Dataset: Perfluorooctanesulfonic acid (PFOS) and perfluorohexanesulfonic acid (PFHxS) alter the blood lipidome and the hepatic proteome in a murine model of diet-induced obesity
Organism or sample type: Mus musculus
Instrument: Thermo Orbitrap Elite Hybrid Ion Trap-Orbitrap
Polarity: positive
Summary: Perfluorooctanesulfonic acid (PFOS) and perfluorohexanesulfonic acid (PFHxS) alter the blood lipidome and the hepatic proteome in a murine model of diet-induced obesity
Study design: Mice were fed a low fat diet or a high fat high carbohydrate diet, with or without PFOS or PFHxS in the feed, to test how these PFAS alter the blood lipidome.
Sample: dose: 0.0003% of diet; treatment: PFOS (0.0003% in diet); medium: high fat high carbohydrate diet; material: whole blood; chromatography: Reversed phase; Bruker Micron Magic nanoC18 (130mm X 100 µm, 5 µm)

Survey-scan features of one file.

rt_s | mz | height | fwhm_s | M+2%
1641 | 828.978 | 2.5e3 | 37 | -
1641 | 589.666 | 2.2e3 | 15 | -
1641 | 682.700 | 2.1e3 | 40 | -
1641 | 719.746 | 1.6e3 | 42 | -
1641 | 707.412 | 1.5e3 | 28 | -
1641 | 583.990 | 1.0e3 | 14 | -
1644 | 580.687 | 2.8e3 | 32 | -
1644 | 717.426 | 2.2e3 | 34 | -
1644 | 726.405 | 2.2e3 | 45 | -
1644 | 698.078 | 2.1e3 | 23 | -
1644 | 724.753 | 2.1e3 | 38 | -
1644 | 711.729 | 1.8e3 | 31 | -
1644 | 666.352 | 1.3e3 | 30 | -
1644 | 591.987 | 1.3e3 | 12 | -
1644 | 714.050 | 9.7e2 | 16 | -
1644 | 720.729 | 9.4e2 | 22 | -
1646 | 706.074 | 9.3e3 | 33 | -
1646 | 561.988 | 5.2e3 | 18 | -
1646 | 713.402 | 2.8e3 | 32 | -
1646 | 719.077 | 2.7e3 | 33 | -
1646 | 577.311 | 1.9e3 | 30 | -
1646 | 732.101 | 1.7e3 | 39 | -
1646 | 714.070 | 1.7e3 | 28 | -
1646 | 574.972 | 1.5e3 | 21 | -
1646 | 645.018 | 1.4e3 | 19 | -
1646 | 703.051 | 1.4e3 | 52 | -
1646 | 666.875 | 1.2e3 | 31 | -
1646 | 661.011 | 1.2e3 | 21 | -
1646 | 431.092 | 1.0e3 | 51 | -
1646 | 741.414 | 9.5e2 | 8 | -
1646 | 570.318 | 9.3e2 | 13 | -
1647 | 711.750 | 4.6e3 | 29 | -
1647 | 566.012 | 3.5e3 | 34 | -
1647 | 574.991 | 2.7e3 | 18 | -
1647 | 728.746 | 1.9e3 | 24 | -
1647 | 718.094 | 1.4e3 | 32 | -
1647 | 651.677 | 1.3e3 | 16 | -
1647 | 659.694 | 1.0e3 | 32 | -
1647 | 722.088 | 8.8e2 | 21 | -
1649 | 560.336 | 6.9e3 | 37 | -
